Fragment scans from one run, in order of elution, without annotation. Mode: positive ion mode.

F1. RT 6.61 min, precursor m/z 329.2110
95.0865  13, 121.1002  11, 151.0966  6, 172.0851  11, 173.0918  12, 187.1120  86, 188.1126  8, 199.1104  12, 199.2047  7, 200.1209  11, 203.0443  20, 207.0257  10, 209.1317  10, 213.1291  7, 227.1409  36, 269.1850  30, 269.2093  14, 270.1898  7, 283.2789  15, 307.2001  4, 327.1746  9, 329.2154  100

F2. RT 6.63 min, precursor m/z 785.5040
103.0739  1, 133.0824  2, 189.1449  1, 235.1552  2, 254.1569  2, 254.2113  1, 294.2358  1, 318.1672  1, 327.2231  1, 347.1669  1, 359.2010  1, 369.2592  1, 370.2083  2, 403.2645  1, 407.1345  1, 414.3100  1, 445.3481  1, 482.3710  2, 483.3349  1, 505.3150  2, 507.2747  1, 685.3718  2, 686.3869  2, 764.5107  1, 782.5015  2, 783.3542  1, 783.9435  1, 785.4997  100

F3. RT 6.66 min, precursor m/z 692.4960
101.0598  5, 133.0852  8, 134.0892  6, 177.1123  12, 199.1017  4, 206.1276  4, 261.2211  7, 262.2220  8, 305.2217  5, 305.2479  14, 306.2562  7, 349.2646  4, 369.1810  4, 369.2695  5, 375.2107  4, 439.3162  4, 449.2796  4, 489.2663  4, 496.1791  5, 507.2711  4, 527.3639  4, 652.4011  4, 674.4625  5, 675.4780  8, 675.7656  4, 676.4749  5, 690.4245  9, 692.4929  100

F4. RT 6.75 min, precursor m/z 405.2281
89.0620  6, 133.0815  6, 177.0959  5, 181.0844  5, 239.2360  26, 325.2707  100, 327.2766  5, 387.2254  5, 390.3103  5, 405.2253  12

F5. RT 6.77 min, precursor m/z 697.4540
127.1470  5, 131.1074  5, 136.1195  6, 171.1707  4, 183.1042  6, 185.1870  5, 185.2114  6, 209.0529  4, 226.1102  5, 291.2140  4, 301.1485  4, 304.1112  5, 310.1894  5, 369.2801  6, 371.2204  4, 389.2296  4, 421.2740  4, 457.3089  4, 500.3521  4, 504.7676  5, 576.3888  5, 611.8642  6, 633.4095  4, 652.4380  4, 653.3669  4, 671.2377  6, 695.4185  5, 697.4487  100

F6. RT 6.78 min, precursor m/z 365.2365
95.0833  8, 107.0825  6, 109.1003  11, 123.1229  5, 138.1356  7, 141.1626  5, 169.2042  7, 179.1066  8, 201.1307  9, 222.2242  5, 227.1263  6, 238.7541  5, 239.2365  100, 240.2385  12, 268.2663  5, 289.2561  6, 341.2090  5, 347.2299  5, 363.3007  5

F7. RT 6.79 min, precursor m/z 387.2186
89.0562  10, 133.0852  8, 148.9483  4, 148.9874  100, 187.1405  6, 190.0189  10, 212.1164  6, 254.2470  6, 323.2736  11, 326.0161  8, 330.1778  6, 385.2939  20, 385.3411  6

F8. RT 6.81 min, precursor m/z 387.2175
117.0896  7, 122.1004  9, 133.0874  11, 143.0818  6, 148.9871  100, 159.1612  15, 166.9960  9, 177.1073  14, 199.1191  11, 220.0767  6, 221.1098  6, 283.2432  7, 325.1392  5, 344.2062  7, 359.1858  5, 385.2576  7, 385.3005  7, 387.2156  91

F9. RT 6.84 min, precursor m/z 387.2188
89.0581  23, 148.9854  100, 151.1007  12, 228.1280  9, 250.1719  9, 255.2473  9, 281.0376  6, 285.1653  9, 314.1578  8, 327.1093  11, 333.2458  7, 340.3409  8, 343.2793  5, 345.2337  8, 351.2771  6, 363.1768  7, 385.2323  22, 385.3007  12, 385.3429  9

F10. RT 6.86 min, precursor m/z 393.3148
98.9814  16, 109.1095  5, 173.1239  10, 177.1639  13, 238.1772  17, 241.1925  11, 242.1882  5, 255.2052  26, 284.2149  19, 319.3065  11, 320.2433  11, 377.3114  8, 389.2901  14, 393.3139  100

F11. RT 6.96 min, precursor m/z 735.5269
133.0883  2, 135.1185  1, 193.0482  1, 215.1514  1, 229.2006  1, 232.0725  1, 233.1788  1, 235.2306  1, 269.1533  1, 325.2123  1, 357.2304  1, 357.7755  1, 398.2371  1, 399.2139  1, 409.2007  1, 468.1723  1, 471.2373  1, 519.2568  1, 565.9462  1, 656.9216  1, 687.9500  1, 708.4572  1, 731.9572  1, 732.5935  1, 733.4783  1, 733.5975  1, 733.9924  1, 735.5219  100

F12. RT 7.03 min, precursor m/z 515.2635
85.1069  2, 133.0845  5, 155.0945  2, 171.0033  2, 199.1724  2, 236.9960  2, 237.1852  2, 307.1643  2, 337.1923  2, 391.3084  2, 395.3084  5, 399.0719  2, 411.3082  2, 417.7505  2, 436.3116  2, 436.4056  3, 453.2900  2, 455.2888  2, 471.9872  2, 475.3096  4, 476.3058  2, 477.3307  2, 500.2929  2, 512.3481  2, 512.8437  2, 513.3353  2, 513.3581  2, 515.2627  100

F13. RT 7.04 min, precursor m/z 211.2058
85.1019  31, 95.0837  100, 99.0770  25, 99.1145  31, 169.1253  21, 201.1643  5

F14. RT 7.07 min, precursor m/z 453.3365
101.0601  16, 121.1071  16, 137.1323  11, 145.0998  11, 157.1017  10, 163.1164  15, 169.1063  13, 175.1447  15, 176.1180  11, 177.1329  10, 191.1213  10, 191.1876  13, 197.0789  14, 205.1547  11, 207.1385  12, 209.1532  16, 212.1150  10, 213.1605  9, 215.1817  11, 219.1747  10, 333.2553  9, 348.3214  15, 371.2230  12, 389.3189  13, 397.2064  30, 411.2028  12, 433.2972  10, 453.3335  100

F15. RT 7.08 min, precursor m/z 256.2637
83.0916  59, 98.1042  100, 125.0936  77, 149.1453  80, 157.1166  29, 231.8878  73, 242.0763  73

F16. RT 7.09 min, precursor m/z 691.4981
101.0964  3, 124.9882  3, 200.0948  4, 205.1441  3, 213.2170  3, 237.1131  3, 263.1914  4, 332.2129  3, 364.0472  4, 373.1863  3, 408.1583  4, 409.1703  3, 431.2504  3, 437.2457  4, 471.3647  3, 472.3558  3, 476.9902  3, 495.3287  4, 497.3140  3, 527.3430  3, 579.3596  4, 586.2944  3, 658.9014  4, 686.9537  5, 687.4539  3, 689.4086  3, 689.4854  28, 691.4924  100

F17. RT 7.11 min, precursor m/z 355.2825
79.0203  12, 100.0626  9, 101.0408  10, 113.0771  29, 117.0735  9, 123.1176  9, 136.0834  8, 143.0940  10, 165.1608  11, 175.1164  11, 228.1224  6, 239.1363  9, 243.8478  8, 261.2257  9, 265.2365  10, 296.2903  11, 313.2888  8, 314.3012  17, 331.2384  8, 331.3050  32, 332.3005  13, 332.3709  12, 333.2710  7, 338.3365  22, 339.3417  9, 349.3029  9, 353.1998  10, 355.2788  100

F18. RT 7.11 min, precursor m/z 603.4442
125.1307  2, 133.0847  2, 164.9139  1, 177.1252  3, 181.1051  2, 205.1405  3, 219.1235  2, 229.2190  1, 247.1978  2, 290.0155  2, 291.2080  2, 297.1862  1, 311.2518  2, 322.3074  1, 329.2214  1, 341.2706  1, 381.1739  1, 395.3430  2, 435.2151  1, 459.5463  1, 479.3196  1, 481.3359  1, 499.3735  2, 588.8029  2, 600.4782  2, 601.2468  1, 601.4124  2, 603.4427  100

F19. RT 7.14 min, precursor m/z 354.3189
85.0421  13, 97.1045  17, 99.0597  12, 117.0684  11, 145.0247  9, 147.0820  12, 148.0878  13, 187.1157  15, 204.1224  13, 228.1248  18, 271.2424  8, 283.2563  13, 314.2943  22, 331.3053  71, 331.7339  5, 332.3049  14, 335.2271  19, 336.0266  15, 338.3531  20, 352.2301  15, 354.3218  100

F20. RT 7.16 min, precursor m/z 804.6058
113.1020  7, 133.0848  30, 135.0887  9, 291.2299  8, 338.7306  11, 459.2554  7, 486.3265  8, 500.3164  9, 547.3239  15, 548.3460  11, 551.1239  7, 559.7930  7, 569.3953  9, 591.3567  14, 592.3743  7, 657.3244  7, 682.4857  9, 685.4048  8, 691.6729  9, 693.9656  9, 721.4998  13, 749.5639  9, 789.4659  8, 802.4459  18, 802.5170  10, 802.5958  13, 802.9683  10, 804.6022  100

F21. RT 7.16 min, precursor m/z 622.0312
129.0786  6, 151.1251  7, 161.1156  7, 173.1180  6, 187.1293  7, 189.1571  7, 197.2241  5, 202.1173  7, 205.1412  8, 205.1842  7, 255.8160  5, 274.9471  6, 289.9425  6, 301.2896  6, 309.9545  7, 321.1462  6, 415.2135  6, 439.3549  5, 457.9815  7, 475.9878  8, 540.0120  8, 540.4481  9, 545.3405  6, 545.3998  31, 579.2115  5, 619.4186  9, 620.4071  84, 622.0289  100

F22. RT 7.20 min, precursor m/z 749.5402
89.0577  1, 183.0979  1, 193.0581  1, 220.1359  1, 221.1351  1, 230.2247  1, 251.1380  1, 265.0875  1, 293.2025  1, 390.1581  1, 419.2136  1, 444.1705  1, 476.1551  1, 478.3007  1, 512.3954  1, 533.8511  1, 549.2543  1, 565.3466  1, 691.3583  1, 711.0229  1, 712.4669  1, 745.5849  1, 746.4929  1, 746.5270  1, 746.5914  3, 747.3553  1, 747.5311  1, 749.5355  100

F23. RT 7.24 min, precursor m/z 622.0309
127.1541  10, 186.9579  9, 221.1606  9, 228.1142  12, 229.9232  9, 249.1601  9, 254.9207  8, 259.1970  7, 269.9319  13, 271.9229  7, 288.0678  8, 290.9202  13, 301.2226  8, 321.1770  7, 349.9717  11, 350.2758  7, 352.9669  9, 353.9572  8, 477.9938  9, 487.1335  8, 495.3080  8, 540.0114  22, 573.4012  11, 592.3337  8, 619.3740  26, 619.4479  11, 620.4028  62, 622.0261  100

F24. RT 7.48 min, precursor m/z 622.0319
87.0791  6, 153.0927  7, 223.0960  6, 228.9044  6, 229.1181  7, 241.1704  7, 260.2363  6, 265.9614  7, 269.9403  7, 271.1228  9, 276.1341  6, 301.1765  7, 368.6711  10, 377.9735  6, 468.2663  6, 526.4149  8, 540.0109  16, 541.0245  6, 558.0080  6, 576.4213  6, 618.4207  5, 618.4611  14, 619.4577  13, 619.5204  5, 619.8939  7, 620.4022  5, 620.4655  6, 622.0262  100

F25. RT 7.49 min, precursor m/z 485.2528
85.0649  21, 89.0624  22, 138.9054  15, 142.9393  16, 149.1141  17, 169.0994  19, 214.1353  14, 219.1343  22, 256.1748  12, 257.1561  16, 259.1497  12, 259.2234  13, 279.7073  31, 341.1741  12, 361.2233  22, 383.0436  14, 388.2808  17, 399.2668  14, 400.1821  18, 405.3705  16, 409.3449  19, 425.3225  18, 430.0244  12, 432.2910  12, 469.3373  22, 477.8452  19, 483.3253  13, 485.2479  100

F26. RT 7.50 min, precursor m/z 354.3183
77.0056  7, 99.0635  6, 101.0381  7, 113.0793  9, 131.0850  8, 145.1075  5, 154.1017  10, 252.2426  6, 267.2404  9, 289.1082  6, 296.2924  8, 300.0213  5, 312.2838  3, 313.2957  8, 314.3046  6, 331.2999  59, 331.3406  9, 332.3054  10, 333.3109  3, 354.3151  100

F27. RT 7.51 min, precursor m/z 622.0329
116.0769  5, 117.0909  8, 147.1015  4, 159.1405  5, 162.9065  4, 167.9362  5, 217.1255  6, 219.1538  4, 227.9250  5, 257.2186  5, 291.9481  5, 294.2073  4, 371.9520  4, 382.3011  5, 413.9760  8, 448.9295  6, 475.9943  9, 477.9831  10, 524.3361  5, 583.8884  4, 606.4838  4, 618.3406  5, 618.4690  7, 619.4176  7, 619.4598  14, 619.9128  8, 620.2053  5, 622.0262  100

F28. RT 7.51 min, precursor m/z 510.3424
89.0616  9, 133.0938  29, 147.1009  9, 161.1069  14, 203.1368  8, 228.1203  18, 233.0416  12, 247.1698  10, 248.1305  12, 279.1784  10, 337.1104  10, 371.2264  9, 373.3273  10, 383.3150  8, 389.1924  11, 417.2403  8, 427.3448  29, 428.3398  25, 451.2806  8, 472.2333  8, 477.2701  8, 489.3654  8, 491.1151  8, 493.4064  10, 507.3478  10, 508.3367  8, 508.5769  15, 510.3429  100

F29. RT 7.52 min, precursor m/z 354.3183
77.0063  11, 83.0854  14, 99.0624  23, 104.0347  14, 113.0754  9, 128.0948  9, 145.0998  7, 158.1073  13, 167.1823  14, 228.1209  22, 229.1999  8, 235.2374  7, 252.0708  8, 267.1656  10, 295.2843  7, 300.0310  6, 313.2904  23, 314.3037  8, 331.2993  59, 333.3076  12, 354.3174  100

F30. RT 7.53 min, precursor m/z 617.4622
163.1500  7, 185.1899  7, 213.0179  6, 229.2166  5, 246.1969  6, 249.0816  9, 249.1697  11, 255.2206  6, 301.2001  6, 304.1832  7, 309.1586  5, 319.2337  6, 419.2650  6, 425.3090  7, 427.3443  9, 475.9731  5, 476.2707  5, 481.3799  10, 492.2791  5, 493.2704  6, 519.2999  6, 576.3572  6, 586.4426  6, 600.5158  6, 601.5396  10, 607.3782  7, 614.4238  10, 617.4559  100

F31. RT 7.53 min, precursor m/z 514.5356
89.0576  4, 111.1181  3, 147.1019  3, 195.1004  3, 209.1142  3, 220.1790  4, 270.3183  6, 271.3220  2, 272.2556  4, 291.2878  4, 298.1060  3, 317.1648  6, 323.2221  6, 348.1453  3, 364.2559  3, 367.1774  4, 371.2232  3, 375.2552  5, 405.3273  3, 413.2911  5, 421.2516  3, 472.2592  4, 473.2488  3, 497.3706  3, 507.7843  3, 511.3309  3, 512.4641  5, 514.5334  100

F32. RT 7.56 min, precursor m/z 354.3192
99.0613  23, 100.0597  26, 107.0877  19, 111.0641  15, 175.1410  20, 181.1561  27, 186.1986  15, 213.1700  10, 295.2804  10, 297.2903  18, 313.2976  24, 314.2931  12, 331.2995  73, 332.3128  19, 334.2596  6, 354.3184  100

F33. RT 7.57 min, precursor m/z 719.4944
133.0823  1, 177.1140  1, 203.1753  1, 229.2277  2, 284.2647  1, 285.2669  1, 333.2697  1, 354.2362  2, 376.3207  1, 409.2786  1, 410.3647  1, 427.3305  1, 463.2517  3, 489.2916  1, 501.3011  1, 508.3413  1, 542.3527  1, 598.2742  1, 629.4496  1, 650.9334  1, 685.3796  1, 694.9439  2, 716.4603  15, 716.5460  1, 716.9594  22, 717.4539  6, 717.9736  2, 719.4922  100

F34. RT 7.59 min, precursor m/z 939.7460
471.3736  5, 479.3070  4, 479.3448  4, 481.3630  100, 482.3660  22, 483.3823  14, 499.3779  6, 522.3924  12, 671.4294  5, 937.8533  5, 939.7355  5

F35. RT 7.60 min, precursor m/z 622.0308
145.1294  6, 149.1294  5, 173.1355  5, 187.0982  4, 189.1472  4, 200.1558  8, 215.2090  7, 226.9191  6, 229.1310  5, 229.2203  6, 237.1578  5, 247.9380  5, 274.9310  8, 283.2594  7, 295.2802  5, 352.2501  4, 355.3451  5, 393.9662  8, 503.3509  6, 517.3599  5, 539.9993  13, 545.3843  7, 601.5323  9, 602.5313  14, 619.4348  9, 619.5510  36, 620.4047  12, 622.0312  100

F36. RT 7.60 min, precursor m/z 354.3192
96.0891  6, 99.0613  5, 129.0709  6, 143.0897  3, 145.1005  5, 215.0893  4, 261.1428  6, 295.2962  5, 313.2905  17, 329.2829  3, 331.3001  43, 332.3030  6, 336.3111  6, 337.2491  4, 352.2724  4, 354.3167  100

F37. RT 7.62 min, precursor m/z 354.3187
101.0388  4, 113.0759  12, 119.0836  7, 130.0780  15, 147.0752  12, 210.1677  9, 215.1864  8, 228.1226  10, 251.1288  10, 257.1689  9, 267.2499  7, 286.0495  6, 295.1978  11, 303.2702  11, 313.2894  24, 314.2936  11, 317.0126  9, 331.3004  72, 332.3042  16, 337.2121  8, 337.3070  8, 350.3286  9, 354.3172  100

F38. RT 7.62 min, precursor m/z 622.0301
133.0837  5, 207.0227  4, 216.2045  6, 228.1310  6, 250.1810  5, 256.2117  4, 267.9413  6, 276.1526  6, 319.2231  11, 325.2167  5, 344.2596  5, 349.9778  4, 377.2120  5, 381.2766  5, 435.2277  6, 449.2652  5, 455.9793  9, 483.3381  4, 506.3231  6, 540.0040  9, 558.0164  4, 591.3459  4, 601.5222  5, 619.3198  6, 619.4113  8, 619.5485  16, 620.4016  11, 622.0259  100

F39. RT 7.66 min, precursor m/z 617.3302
81.0184  1, 82.9466  1, 109.0991  1, 133.0797  1, 133.0934  1, 217.1720  1, 268.3351  1, 279.2091  1, 283.1232  1, 307.2028  1, 310.1252  1, 319.0357  1, 319.2182  1, 359.3508  1, 468.2786  1, 471.3611  1, 494.4462  1, 497.3806  7, 498.3822  1, 505.2832  1, 577.3760  1, 601.3582  1, 614.4540  1, 614.9133  1, 615.3205  1, 615.4412  1, 615.7321  1, 617.3281  100

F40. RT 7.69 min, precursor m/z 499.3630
135.0801  75, 137.0067  100, 143.1063  91, 181.9291  72, 192.9696  81, 222.0917  83, 225.1800  18, 226.9429  20, 228.1121  34, 233.7949  53, 237.1616  55, 298.3455  72, 309.1587  98, 345.2072  45, 423.3518  48, 441.1739  81, 441.3924  82, 456.5116  28, 475.3987  71, 479.8216  36, 481.2974  42, 481.3565  21, 496.3314  55, 497.3367  85

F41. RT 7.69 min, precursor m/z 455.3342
89.0588  7, 129.1240  5, 133.0844  8, 135.1126  5, 163.1112  4, 171.1710  4, 182.1213  4, 193.1194  3, 201.1644  5, 203.1834  5, 205.0826  3, 261.2267  6, 298.3448  6, 319.2544  5, 329.1327  5, 343.1804  3, 345.1765  4, 371.2844  6, 398.3248  4, 412.0553  3, 419.2903  4, 420.3241  3, 429.1277  4, 452.4611  3, 452.5171  43, 453.3338  7, 453.5148  50, 455.3314  100

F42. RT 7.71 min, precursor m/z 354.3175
99.0633  33, 101.0405  4, 113.0739  6, 127.0774  9, 129.0701  8, 228.1156  14, 265.1997  6, 295.2781  8, 296.1440  5, 296.2782  8, 298.2461  10, 306.2223  5, 313.2961  12, 314.2944  13, 316.1629  7, 331.2988  29, 331.3960  1, 332.3029  9, 336.3107  7, 349.2907  6, 352.2941  7, 354.3155  100

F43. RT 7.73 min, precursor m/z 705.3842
117.0926  2, 145.1195  2, 147.1033  1, 173.1115  1, 205.1823  2, 221.0231  1, 221.1371  2, 228.1299  1, 231.1566  1, 238.0818  1, 309.1267  1, 320.2419  2, 416.1174  1, 479.2778  1, 497.3461  1, 549.3214  1, 571.2538  1, 573.2948  1, 582.4219  2, 583.4692  2, 585.4322  18, 586.4232  4, 623.3665  2, 665.4072  2, 702.4767  2, 703.4552  3, 703.5551  2, 705.3809  100

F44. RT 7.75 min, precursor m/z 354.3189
95.0843  7, 97.0471  6, 97.1011  11, 98.1041  7, 99.0643  15, 100.0606  5, 103.0462  5, 113.0690  7, 114.0815  8, 116.0522  9, 129.0707  13, 130.0765  10, 140.0915  7, 141.1109  10, 143.0927  7, 168.1260  10, 171.0946  8, 228.1106  8, 240.2179  5, 271.1696  9, 295.2895  19, 302.2637  5, 313.2950  31, 315.2915  6, 331.3023  76, 332.3012  7, 333.3104  5, 354.3154  100

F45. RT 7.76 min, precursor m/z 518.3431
80.9468  6, 89.0562  6, 105.0867  5, 166.0877  7, 177.1104  10, 195.1565  6, 201.1619  5, 228.1145  5, 271.3161  5, 273.2397  6, 277.1568  8, 287.2534  6, 331.1624  6, 345.2541  7, 359.2168  5, 366.2668  6, 395.2353  12, 414.1256  5, 436.3297  5, 441.3809  9, 443.3770  6, 463.2376  5, 501.3242  5, 515.3907  12, 515.5358  32, 516.3376  5, 516.5430  28, 518.3419  100

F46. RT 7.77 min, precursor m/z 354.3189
92.0582  6, 101.0421  13, 113.0777  6, 127.0920  6, 154.0998  4, 159.1165  4, 173.1098  11, 177.1446  4, 227.2215  3, 229.1957  4, 243.8867  4, 254.8938  2, 262.0323  4, 266.2396  4, 273.8307  5, 293.1762  7, 293.2649  6, 313.2943  13, 314.2778  5, 318.0759  4, 320.0134  6, 331.3025  42, 332.2969  11, 332.3212  7, 336.2998  4, 337.3158  3, 352.1067  4, 354.3184  100

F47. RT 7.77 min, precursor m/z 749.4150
87.0474  1, 117.0951  2, 180.1103  1, 221.1423  2, 228.1365  1, 229.2287  1, 271.2125  2, 309.1268  3, 319.1064  2, 347.2213  1, 362.2138  1, 422.7436  2, 465.1250  1, 467.3038  1, 533.3450  1, 538.3701  1, 575.4149  1, 591.9108  1, 603.4455  1, 629.3713  1, 629.4616  10, 630.4650  4, 631.4564  2, 649.4866  2, 669.5082  1, 670.9372  2, 747.4959  3, 749.4100  100

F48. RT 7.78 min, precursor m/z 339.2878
81.0705  17, 176.1541  14, 225.1065  7, 263.2357  9, 274.9285  8, 279.0567  9, 313.3850  2, 337.3178  9, 339.2884  100

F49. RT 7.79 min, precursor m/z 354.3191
77.0058  14, 87.0268  15, 99.0631  15, 113.0763  15, 117.0702  12, 119.0867  15, 129.0778  15, 131.0918  19, 147.0799  8, 159.1127  11, 165.0930  9, 179.0980  14, 206.1444  12, 211.1957  8, 228.1128  7, 237.1442  11, 251.2146  8, 252.0441  8, 303.2641  25, 313.3041  14, 316.1579  5, 331.3038  99, 331.8303  5, 332.3011  20, 352.3495  9, 354.3180  100

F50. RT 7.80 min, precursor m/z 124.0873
123.0894  10, 123.9664  6, 124.0868  100, 124.4231  4

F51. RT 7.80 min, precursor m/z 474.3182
103.0758  11, 116.1056  16, 147.1010  20, 158.9710  14, 159.1293  16, 161.1087  16, 184.8832  4, 203.7623  4, 232.1283  10, 233.1537  10, 302.2761  9, 309.2825  15, 364.1800  13, 375.3454  10, 396.1471  15, 399.2714  3, 409.3171  10, 423.2950  13, 428.3517  9, 441.3665  6, 455.3525  14, 457.3867  8, 459.1742  9, 471.2887  4, 471.3742  9, 472.3914  16, 474.3174  100

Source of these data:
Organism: Homo sapiens
Instrument: maXis
Preparation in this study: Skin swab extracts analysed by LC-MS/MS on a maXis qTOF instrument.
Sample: material: skin swab extract
Title: skin swabs
